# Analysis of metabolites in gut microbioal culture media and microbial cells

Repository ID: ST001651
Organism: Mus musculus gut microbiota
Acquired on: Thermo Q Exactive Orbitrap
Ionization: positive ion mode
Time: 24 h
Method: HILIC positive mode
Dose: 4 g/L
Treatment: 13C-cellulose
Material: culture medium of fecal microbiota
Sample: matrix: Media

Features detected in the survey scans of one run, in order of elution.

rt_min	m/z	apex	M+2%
8.22	253.129	1.8e6	-
8.22	388.996	1.8e6	-
8.22	259.092	1.7e6	-
8.22	171.076	1.6e6	-
8.22	274.102	1.5e6	-
8.22	116.089	1.3e6	-
8.22	196.976	1.3e6	-
8.22	86.990	1.1e6	-
8.22	105.000	8.7e5	-
8.22	211.020	8.4e5	-
8.22	361.124	7.6e5	-
8.22	287.135	7.2e5	-
8.22	387.187	7.0e5	-
8.22	199.180	6.8e5	-
8.22	269.113	6.0e5	-
8.22	300.067	5.5e5	-
8.24	203.102	5.3e6	-
8.24	235.119	2.9e6	-
8.24	310.114	2.5e6	-
8.24	185.165	2.4e6	-
8.24	100.022	2.1e6	-
8.24	70.066	2.0e6	-
8.24	211.071	1.8e6	-
8.24	515.282	1.4e6	-
8.24	75.014	1.1e6	-
8.24	271.139	1.1e6	-
8.24	245.059	1.0e6	-
8.24	277.964	9.2e5	-
8.24	359.135	7.1e5	-
8.24	376.117	7.0e5	-
8.24	384.187	6.6e5	-
8.24	444.142	6.5e5	-
8.24	325.105	6.5e5	-
8.24	195.062	6.5e5	-
8.24	289.150	6.2e5	-
8.24	225.123	5.8e5	-
8.24	291.100	5.7e5	-
8.24	229.082	5.3e5	-
8.27	267.046	3.0e6	-
8.27	117.066	2.8e6	-
8.27	304.150	2.7e6	-
8.27	265.058	2.3e6	-
8.27	218.102	1.9e6	-
8.27	262.958	1.8e6	-
8.27	263.187	1.6e6	-
8.27	312.003	9.3e5	-
8.27	493.253	8.8e5	-
8.27	289.139	7.2e5	-
8.27	258.109	6.8e5	-
8.27	339.013	6.5e5	-
8.27	503.050	6.2e5	-
8.27	284.171	6.2e5	-
8.27	142.050	6.1e5	-
8.27	74.079	6.0e5	-
8.27	236.058	5.3e5	-
8.27	251.142	4.9e5	-
8.29	161.056	1.2e6	-
8.29	127.050	1.1e6	-
8.29	303.064	1.0e6	-
8.29	319.207	8.2e5	-
8.29	358.171	6.7e5	-
8.29	209.092	6.3e5	-
8.29	337.160	5.8e5	-
8.29	631.270	5.8e5	-
8.29	175.017	5.7e5	-
8.32	281.053	3.8e6	-
8.32	254.051	3.3e6	-
8.32	240.086	3.0e6	-
8.32	285.003	1.7e6	-
8.32	350.101	1.4e6	-
8.32	344.145	1.2e6	-
8.32	196.072	1.1e6	-
8.32	421.138	8.3e5	-
8.32	355.062	6.6e5	-
8.32	252.086	6.6e5	-
8.32	155.045	5.9e5	-
8.32	214.082	5.1e5	-
8.32	536.234	4.6e5	-
8.34	272.124	5.2e6	-
8.34	259.082	3.7e6	14
8.34	240.965	3.2e6	-
8.34	294.118	2.4e6	-
8.34	336.005	2.4e6	-
8.34	259.075	2.2e6	-
8.34	204.098	2.0e6	-
8.34	346.124	1.3e6	-
8.34	165.113	1.3e6	-
8.34	539.292	1.2e6	-
8.34	457.726	1.1e6	-
8.34	183.123	1.0e6	-
8.34	368.157	9.2e5	-
8.34	374.166	8.3e5	-
8.34	444.244	8.1e5	-
8.34	200.150	8.0e5	-
8.34	285.053	7.1e5	-
8.34	283.049	7.0e5	-
8.34	316.187	6.7e5	-
8.34	474.219	5.9e5	-
8.34	129.055	5.5e5	-
8.34	273.054	5.2e5	-
